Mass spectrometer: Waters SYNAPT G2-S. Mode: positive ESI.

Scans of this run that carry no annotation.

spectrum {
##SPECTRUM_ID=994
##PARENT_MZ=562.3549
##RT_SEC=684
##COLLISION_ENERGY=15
# m/e | rel_int
552.120 | 100
405.213 | 55
215.171 | 41
223.145 | 38
446.407 | 32
494.180 | 30
505.261 | 29
400.190 | 25
505.457 | 24
535.924 | 23
87.940 | 20
}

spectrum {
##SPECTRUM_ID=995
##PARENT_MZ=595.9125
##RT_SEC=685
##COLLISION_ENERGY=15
# m/e | rel_int
230.274 | 100
325.278 | 92
179.029 | 66
271.301 | 66
131.089 | 58
364.709 | 58
581.431 | 58
465.157 | 54
280.221 | 52
97.061 | 48
589.803 | 46
270.218 | 42
467.772 | 40
270.204 | 38
}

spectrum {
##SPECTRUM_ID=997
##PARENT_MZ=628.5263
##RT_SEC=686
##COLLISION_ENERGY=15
# m/e | rel_int
628.524 | 100
369.352 | 69
370.351 | 37
147.116 | 34
403.843 | 21
432.990 | 20
151.936 | 17
227.858 | 17
233.228 | 16
179.178 | 12
197.116 | 12
540.772 | 12
426.911 | 12
133.099 | 11
}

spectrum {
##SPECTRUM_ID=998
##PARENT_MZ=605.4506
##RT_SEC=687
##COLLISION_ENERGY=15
# m/e | rel_int
605.451 | 100
193.120 | 77
237.111 | 10
179.032 | 3
458.956 | 2
574.890 | 2
}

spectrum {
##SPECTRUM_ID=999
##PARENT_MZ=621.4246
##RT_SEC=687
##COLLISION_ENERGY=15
# m/e | rel_int
621.432 | 100
621.420 | 85
284.116 | 10
302.309 | 7
416.780 | 7
599.428 | 6
482.306 | 6
262.255 | 5
319.275 | 5
519.651 | 5
396.361 | 5
382.363 | 5
477.178 | 5
343.076 | 4
}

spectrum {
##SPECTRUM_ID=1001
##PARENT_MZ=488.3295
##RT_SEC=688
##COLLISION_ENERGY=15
# m/e | rel_int
456.099 | 100
327.245 | 83
357.159 | 81
434.244 | 58
125.106 | 53
324.326 | 50
268.294 | 42
327.252 | 23
}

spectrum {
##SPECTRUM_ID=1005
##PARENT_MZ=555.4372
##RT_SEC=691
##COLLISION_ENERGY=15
# m/e | rel_int
555.435 | 100
119.085 | 66
175.110 | 65
175.147 | 58
93.071 | 54
282.197 | 46
537.435 | 41
91.056 | 41
516.374 | 39
201.125 | 36
465.108 | 36
239.182 | 34
95.086 | 34
67.054 | 32
}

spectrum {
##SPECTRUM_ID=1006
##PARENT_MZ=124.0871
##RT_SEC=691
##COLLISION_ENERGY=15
# m/e | rel_int
124.090 | 100
85.053 | 43
84.063 | 24
61.782 | 14
}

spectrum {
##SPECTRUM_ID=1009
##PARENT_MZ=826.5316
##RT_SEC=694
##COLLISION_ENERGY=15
# m/e | rel_int
643.466 | 100
826.529 | 66
767.460 | 43
644.462 | 26
184.074 | 24
768.461 | 24
644.474 | 12
184.069 | 7
622.490 | 6
645.478 | 6
559.454 | 5
769.469 | 5
466.927 | 5
759.924 | 5
}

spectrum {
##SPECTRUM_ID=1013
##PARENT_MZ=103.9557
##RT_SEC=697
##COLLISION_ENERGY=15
# m/e | rel_int
87.598 | 100
}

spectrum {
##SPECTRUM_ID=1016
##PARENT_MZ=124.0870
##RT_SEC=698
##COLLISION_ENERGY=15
# m/e | rel_int
124.087 | 100
108.088 | 62
83.059 | 52
}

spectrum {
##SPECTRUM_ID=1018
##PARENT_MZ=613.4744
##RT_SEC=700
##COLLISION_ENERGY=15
# m/e | rel_int
613.480 | 100
613.471 | 82
580.124 | 35
457.166 | 16
445.506 | 14
270.996 | 10
286.224 | 10
135.115 | 9
401.110 | 8
509.543 | 8
402.692 | 6
525.050 | 5
245.093 | 5
332.216 | 5
}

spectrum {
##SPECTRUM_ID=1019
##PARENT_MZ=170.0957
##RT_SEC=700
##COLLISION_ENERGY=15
# m/e | rel_int
93.057 | 100
92.050 | 54
170.098 | 50
121.040 | 43
154.063 | 41
158.096 | 39
159.106 | 35
}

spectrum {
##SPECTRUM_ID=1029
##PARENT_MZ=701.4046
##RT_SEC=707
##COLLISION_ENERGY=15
# m/e | rel_int
701.403 | 100
184.073 | 5
495.264 | 5
663.446 | 4
551.331 | 3
586.669 | 3
554.365 | 3
607.400 | 3
685.720 | 3
663.118 | 3
490.699 | 2
651.439 | 2
648.039 | 2
68.890 | 2
}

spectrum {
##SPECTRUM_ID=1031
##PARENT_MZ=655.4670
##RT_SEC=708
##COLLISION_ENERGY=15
# m/e | rel_int
499.239 | 100
655.473 | 84
499.227 | 34
443.178 | 32
613.369 | 28
500.251 | 28
255.095 | 28
500.243 | 25
611.351 | 22
343.072 | 22
343.234 | 21
526.949 | 21
412.144 | 20
342.104 | 16
}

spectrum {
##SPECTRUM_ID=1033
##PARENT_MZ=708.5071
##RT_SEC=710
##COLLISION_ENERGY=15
# m/e | rel_int
663.450 | 100
495.266 | 99
551.325 | 78
607.387 | 77
439.201 | 56
496.265 | 53
495.256 | 49
664.451 | 41
552.329 | 35
608.388 | 33
383.137 | 29
440.207 | 21
708.500 | 21
664.463 | 13
}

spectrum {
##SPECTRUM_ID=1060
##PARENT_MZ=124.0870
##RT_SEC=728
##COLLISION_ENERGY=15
# m/e | rel_int
110.080 | 100
124.083 | 83
69.046 | 77
124.089 | 60
}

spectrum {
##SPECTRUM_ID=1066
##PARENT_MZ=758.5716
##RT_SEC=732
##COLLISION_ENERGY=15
# m/e | rel_int
184.073 | 100
86.097 | 8
710.433 | 6
758.577 | 5
125.000 | 5
400.858 | 4
496.336 | 4
197.079 | 3
636.465 | 3
}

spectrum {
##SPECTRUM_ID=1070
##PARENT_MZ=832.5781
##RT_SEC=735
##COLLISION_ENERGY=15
# m/e | rel_int
832.577 | 100
184.072 | 79
649.510 | 47
650.513 | 24
773.499 | 17
774.503 | 12
774.516 | 10
773.518 | 10
651.520 | 9
185.074 | 8
775.513 | 8
341.305 | 8
627.533 | 7
773.484 | 6
}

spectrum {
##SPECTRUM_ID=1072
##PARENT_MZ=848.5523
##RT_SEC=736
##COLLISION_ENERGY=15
# m/e | rel_int
848.545 | 100
789.476 | 63
790.486 | 56
184.073 | 37
780.533 | 7
496.339 | 7
791.474 | 7
162.957 | 6
576.507 | 6
680.563 | 6
671.274 | 5
203.068 | 5
780.556 | 5
513.488 | 5
}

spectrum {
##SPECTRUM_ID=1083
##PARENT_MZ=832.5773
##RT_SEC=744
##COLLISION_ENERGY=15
# m/e | rel_int
832.575 | 100
184.073 | 61
773.505 | 40
649.521 | 33
650.517 | 27
649.506 | 27
774.504 | 14
774.519 | 13
775.504 | 7
185.077 | 6
408.037 | 5
705.841 | 5
489.243 | 4
146.981 | 4
}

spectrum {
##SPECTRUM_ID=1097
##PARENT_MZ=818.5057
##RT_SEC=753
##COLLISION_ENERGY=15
# m/e | rel_int
818.504 | 100
184.073 | 33
759.438 | 27
759.424 | 25
760.442 | 12
760.427 | 11
761.429 | 8
732.451 | 5
782.219 | 5
702.128 | 4
129.072 | 4
577.520 | 4
762.429 | 4
313.272 | 3
}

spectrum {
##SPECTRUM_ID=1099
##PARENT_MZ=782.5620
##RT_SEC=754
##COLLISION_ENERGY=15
# m/e | rel_int
184.073 | 100
782.561 | 62
599.498 | 27
723.490 | 15
185.076 | 12
577.516 | 11
600.498 | 11
724.494 | 10
125.000 | 8
723.477 | 8
86.097 | 8
146.981 | 7
780.551 | 4
}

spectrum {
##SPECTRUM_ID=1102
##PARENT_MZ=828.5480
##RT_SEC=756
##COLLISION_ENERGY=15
# m/e | rel_int
645.480 | 100
828.542 | 82
184.074 | 67
646.487 | 55
769.470 | 30
769.486 | 22
146.982 | 18
770.490 | 15
124.999 | 9
647.490 | 9
623.500 | 9
771.471 | 8
770.473 | 7
337.271 | 5
}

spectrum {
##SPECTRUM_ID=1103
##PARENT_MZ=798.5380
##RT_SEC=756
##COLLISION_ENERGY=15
# m/e | rel_int
798.534 | 100
739.466 | 36
739.451 | 22
741.465 | 11
184.072 | 8
740.471 | 8
184.076 | 8
619.469 | 7
740.453 | 7
577.524 | 6
743.459 | 5
740.486 | 4
617.444 | 4
742.472 | 4
}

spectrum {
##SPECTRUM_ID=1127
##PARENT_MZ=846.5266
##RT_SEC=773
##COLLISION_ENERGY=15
# m/e | rel_int
846.529 | 100
786.446 | 74
787.451 | 53
786.464 | 33
788.445 | 21
785.448 | 18
789.470 | 13
662.459 | 10
789.453 | 9
844.535 | 8
788.464 | 7
844.514 | 7
568.202 | 6
593.786 | 6
}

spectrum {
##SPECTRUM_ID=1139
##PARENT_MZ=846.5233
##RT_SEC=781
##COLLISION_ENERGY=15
# m/e | rel_int
786.451 | 100
846.531 | 58
846.512 | 39
787.446 | 26
788.447 | 25
844.515 | 20
787.464 | 13
785.434 | 10
785.454 | 9
789.488 | 8
662.458 | 6
808.306 | 5
623.507 | 4
125.001 | 4
}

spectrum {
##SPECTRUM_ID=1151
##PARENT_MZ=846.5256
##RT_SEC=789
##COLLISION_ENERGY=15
# m/e | rel_int
786.450 | 100
846.527 | 55
787.444 | 23
785.440 | 12
788.456 | 12
787.471 | 10
662.451 | 10
789.466 | 9
184.073 | 8
844.513 | 6
778.544 | 6
789.491 | 6
664.483 | 5
311.255 | 4
}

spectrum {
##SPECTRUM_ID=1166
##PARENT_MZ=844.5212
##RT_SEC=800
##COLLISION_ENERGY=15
# m/e | rel_int
844.520 | 100
785.447 | 55
787.460 | 41
786.452 | 30
788.464 | 12
661.466 | 5
661.451 | 4
662.456 | 3
663.458 | 3
663.481 | 3
779.531 | 2
162.956 | 2
778.523 | 2
595.463 | 2
}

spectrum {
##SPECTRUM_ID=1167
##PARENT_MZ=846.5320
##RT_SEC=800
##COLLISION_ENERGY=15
# m/e | rel_int
846.532 | 100
787.455 | 39
786.451 | 27
788.457 | 19
787.473 | 16
789.472 | 11
788.474 | 9
663.474 | 5
778.529 | 5
779.538 | 4
844.526 | 3
663.454 | 3
790.472 | 3
625.509 | 3
}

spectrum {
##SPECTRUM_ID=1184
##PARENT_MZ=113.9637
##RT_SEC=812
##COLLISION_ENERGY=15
# m/e | rel_int
90.712 | 100
91.999 | 83
100.077 | 52
89.410 | 42
104.415 | 38
104.955 | 37
72.775 | 33
95.541 | 33
59.443 | 30
51.731 | 26
64.155 | 25
}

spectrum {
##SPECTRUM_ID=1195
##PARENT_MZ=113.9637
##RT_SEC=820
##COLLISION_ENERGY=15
# m/e | rel_int
68.960 | 100
58.054 | 98
106.041 | 95
89.933 | 73
100.985 | 71
51.917 | 65
68.993 | 65
108.106 | 62
73.951 | 53
59.001 | 52
59.901 | 49
97.904 | 49
100.114 | 49
60.073 | 41
}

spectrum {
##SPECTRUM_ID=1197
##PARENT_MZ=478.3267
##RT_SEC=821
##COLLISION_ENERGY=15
# m/e | rel_int
478.324 | 100
319.781 | 17
125.000 | 14
86.095 | 12
289.097 | 10
106.990 | 10
339.286 | 9
342.219 | 8
331.729 | 8
341.904 | 8
104.110 | 8
192.955 | 8
184.943 | 7
291.812 | 7
}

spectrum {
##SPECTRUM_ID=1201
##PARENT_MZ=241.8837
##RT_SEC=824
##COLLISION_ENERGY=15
# m/e | rel_int
172.860 | 100
170.104 | 81
196.240 | 57
189.796 | 47
180.927 | 46
190.009 | 46
161.135 | 44
92.026 | 43
201.017 | 43
100.055 | 40
142.870 | 38
54.037 | 37
200.859 | 36
240.154 | 36
}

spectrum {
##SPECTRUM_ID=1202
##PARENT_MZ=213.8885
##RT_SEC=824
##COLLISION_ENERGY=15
# m/e | rel_int
96.960 | 100
97.967 | 85
92.900 | 68
90.903 | 63
131.930 | 62
130.958 | 55
158.842 | 38
98.962 | 37
132.901 | 37
113.961 | 28
159.990 | 25
101.940 | 23
143.858 | 23
100.956 | 22
}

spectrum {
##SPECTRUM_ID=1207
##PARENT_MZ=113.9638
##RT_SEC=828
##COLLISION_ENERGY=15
# m/e | rel_int
50.934 | 100
52.920 | 69
103.119 | 56
79.942 | 54
90.032 | 44
101.924 | 38
74.007 | 34
70.893 | 31
106.118 | 31
51.027 | 29
}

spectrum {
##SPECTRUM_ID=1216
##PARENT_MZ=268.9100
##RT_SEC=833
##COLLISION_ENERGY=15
# m/e | rel_int
155.859 | 100
210.880 | 93
219.925 | 85
139.861 | 61
184.867 | 52
166.928 | 51
169.119 | 44
167.872 | 42
172.858 | 39
194.878 | 38
128.871 | 37
212.874 | 33
187.883 | 32
181.919 | 30
}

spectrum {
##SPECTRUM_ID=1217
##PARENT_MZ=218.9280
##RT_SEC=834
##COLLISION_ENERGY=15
# m/e | rel_int
138.962 | 100
151.920 | 95
119.084 | 71
121.085 | 64
167.922 | 64
166.080 | 62
217.083 | 59
150.918 | 56
192.868 | 56
122.951 | 55
217.089 | 47
109.064 | 44
136.024 | 44
168.927 | 42
}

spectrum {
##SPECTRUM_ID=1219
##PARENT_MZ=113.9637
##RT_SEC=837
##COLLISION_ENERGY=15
# m/e | rel_int
77.975 | 100
58.064 | 79
99.067 | 69
76.012 | 59
110.098 | 52
}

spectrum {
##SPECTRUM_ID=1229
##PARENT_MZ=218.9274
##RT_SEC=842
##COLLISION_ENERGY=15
# m/e | rel_int
133.911 | 100
120.952 | 58
217.090 | 52
128.062 | 37
140.961 | 26
84.960 | 24
169.885 | 24
116.061 | 23
202.914 | 20
154.927 | 18
138.966 | 18
149.904 | 18
132.904 | 17
209.877 | 17
}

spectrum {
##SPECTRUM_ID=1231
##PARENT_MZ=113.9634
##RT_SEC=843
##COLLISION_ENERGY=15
# m/e | rel_int
81.175 | 100
110.409 | 80
76.418 | 78
75.603 | 67
111.556 | 54
98.035 | 52
64.489 | 46
69.301 | 45
57.322 | 35
65.483 | 33
99.794 | 33
81.996 | 30
85.555 | 30
}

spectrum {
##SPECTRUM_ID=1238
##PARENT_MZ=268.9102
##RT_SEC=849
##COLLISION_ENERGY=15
# m/e | rel_int
155.860 | 100
100.954 | 92
140.873 | 81
210.883 | 67
139.864 | 61
156.858 | 58
112.900 | 56
227.906 | 53
243.723 | 51
150.917 | 48
202.874 | 47
246.902 | 46
153.865 | 44
165.907 | 42
}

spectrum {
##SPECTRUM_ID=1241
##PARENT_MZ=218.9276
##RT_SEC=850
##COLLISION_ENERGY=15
# m/e | rel_int
120.954 | 100
150.915 | 56
169.928 | 49
133.912 | 46
178.894 | 44
132.903 | 43
143.859 | 42
159.957 | 39
151.925 | 33
97.968 | 25
116.047 | 25
83.088 | 22
190.873 | 20
205.087 | 20
}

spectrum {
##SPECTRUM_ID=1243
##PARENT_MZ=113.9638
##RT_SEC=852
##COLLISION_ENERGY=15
# m/e | rel_int
108.056 | 100
84.874 | 95
79.065 | 76
108.074 | 70
}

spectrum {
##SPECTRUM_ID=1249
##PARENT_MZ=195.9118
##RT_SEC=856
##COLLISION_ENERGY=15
# m/e | rel_int
181.831 | 100
127.979 | 67
163.887 | 50
96.074 | 45
100.071 | 45
117.936 | 42
120.955 | 42
191.217 | 41
89.941 | 39
96.068 | 38
172.902 | 38
86.952 | 38
139.952 | 36
119.905 | 36
}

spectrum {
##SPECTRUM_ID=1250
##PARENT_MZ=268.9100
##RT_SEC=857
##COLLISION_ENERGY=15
# m/e | rel_int
220.850 | 100
252.986 | 96
210.883 | 96
211.881 | 94
109.980 | 89
192.871 | 89
158.878 | 85
132.902 | 83
167.915 | 83
139.864 | 83
142.126 | 74
228.892 | 74
264.803 | 74
206.826 | 72
}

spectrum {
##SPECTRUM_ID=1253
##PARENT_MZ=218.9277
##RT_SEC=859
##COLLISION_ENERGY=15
# m/e | rel_int
133.912 | 100
151.922 | 97
106.971 | 77
114.044 | 52
130.909 | 46
111.891 | 45
204.838 | 43
132.904 | 41
190.926 | 41
80.050 | 39
150.916 | 36
128.990 | 34
143.860 | 34
177.922 | 32
}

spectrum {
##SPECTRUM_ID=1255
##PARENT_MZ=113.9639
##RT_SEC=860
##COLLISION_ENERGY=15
# m/e | rel_int
94.049 | 100
86.995 | 60
63.071 | 59
96.859 | 58
62.003 | 56
104.083 | 45
63.989 | 32
82.949 | 31
87.889 | 27
64.918 | 25
}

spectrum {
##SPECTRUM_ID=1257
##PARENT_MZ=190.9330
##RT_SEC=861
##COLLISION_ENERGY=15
# m/e | rel_int
132.904 | 100
107.051 | 82
132.910 | 46
104.961 | 33
140.937 | 33
150.912 | 28
107.976 | 15
133.903 | 12
131.972 | 11
132.942 | 11
66.019 | 10
168.928 | 10
150.916 | 8
150.906 | 5
}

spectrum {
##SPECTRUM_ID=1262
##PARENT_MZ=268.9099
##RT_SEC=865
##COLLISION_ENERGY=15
# m/e | rel_int
210.882 | 100
192.869 | 68
191.934 | 59
132.902 | 54
241.965 | 48
197.865 | 47
142.873 | 45
208.902 | 43
219.844 | 34
175.136 | 32
176.865 | 32
139.866 | 30
140.141 | 30
241.046 | 30
}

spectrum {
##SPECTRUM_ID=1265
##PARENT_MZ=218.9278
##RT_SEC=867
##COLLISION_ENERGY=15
# m/e | rel_int
151.921 | 100
136.924 | 90
177.876 | 68
133.083 | 66
130.924 | 63
132.906 | 51
203.831 | 51
177.050 | 49
148.916 | 47
149.928 | 45
150.913 | 41
169.889 | 41
163.979 | 37
205.182 | 37
}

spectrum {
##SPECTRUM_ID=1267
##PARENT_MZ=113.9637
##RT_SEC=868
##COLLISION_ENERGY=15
# m/e | rel_int
83.946 | 100
56.060 | 96
80.924 | 93
85.031 | 79
72.935 | 62
}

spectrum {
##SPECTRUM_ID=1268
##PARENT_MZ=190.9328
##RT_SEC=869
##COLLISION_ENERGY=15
# m/e | rel_int
132.905 | 100
151.915 | 68
150.915 | 56
134.897 | 55
131.951 | 46
99.916 | 33
100.928 | 28
104.959 | 27
168.928 | 19
173.918 | 19
}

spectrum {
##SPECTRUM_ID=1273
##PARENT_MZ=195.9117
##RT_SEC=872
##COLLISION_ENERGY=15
# m/e | rel_int
120.956 | 100
180.909 | 47
180.962 | 46
179.788 | 44
98.917 | 43
132.904 | 30
116.930 | 24
110.011 | 24
132.954 | 22
77.074 | 21
163.047 | 21
113.961 | 18
68.021 | 16
77.006 | 16
}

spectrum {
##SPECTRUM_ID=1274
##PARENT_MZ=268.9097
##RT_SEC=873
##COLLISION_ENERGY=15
# m/e | rel_int
130.906 | 100
228.893 | 46
229.891 | 36
210.877 | 35
155.859 | 31
199.879 | 31
201.999 | 31
210.883 | 27
212.859 | 27
199.864 | 23
148.926 | 22
183.050 | 22
148.090 | 20
216.876 | 20
}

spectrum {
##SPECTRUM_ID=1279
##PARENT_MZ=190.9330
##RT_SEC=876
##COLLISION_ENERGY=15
# m/e | rel_int
132.904 | 100
150.914 | 48
59.903 | 46
100.934 | 34
133.132 | 25
188.104 | 24
106.972 | 23
121.866 | 23
102.131 | 20
133.905 | 19
61.937 | 17
168.927 | 17
152.912 | 16
118.924 | 15
}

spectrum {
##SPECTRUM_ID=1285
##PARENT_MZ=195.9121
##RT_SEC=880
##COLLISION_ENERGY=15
# m/e | rel_int
138.964 | 100
156.062 | 76
153.994 | 57
99.878 | 49
89.017 | 48
140.961 | 45
132.907 | 37
138.952 | 36
79.042 | 35
119.938 | 33
181.942 | 33
72.936 | 31
91.979 | 31
157.986 | 29
}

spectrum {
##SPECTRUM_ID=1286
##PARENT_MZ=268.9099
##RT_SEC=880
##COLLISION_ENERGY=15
# m/e | rel_int
210.882 | 100
72.937 | 54
166.931 | 52
192.874 | 47
155.859 | 45
147.046 | 42
172.988 | 41
220.904 | 41
167.916 | 40
164.927 | 39
210.265 | 38
211.888 | 33
188.814 | 32
206.890 | 32
}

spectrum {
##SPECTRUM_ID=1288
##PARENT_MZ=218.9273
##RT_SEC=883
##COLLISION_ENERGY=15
# m/e | rel_int
133.914 | 100
82.926 | 67
55.936 | 59
160.936 | 58
214.825 | 57
160.932 | 54
92.050 | 52
133.908 | 50
178.077 | 46
160.956 | 39
136.930 | 37
135.926 | 34
118.919 | 31
104.983 | 29
}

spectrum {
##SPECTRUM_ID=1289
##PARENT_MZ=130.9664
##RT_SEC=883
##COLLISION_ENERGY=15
# m/e | rel_int
107.061 | 100
}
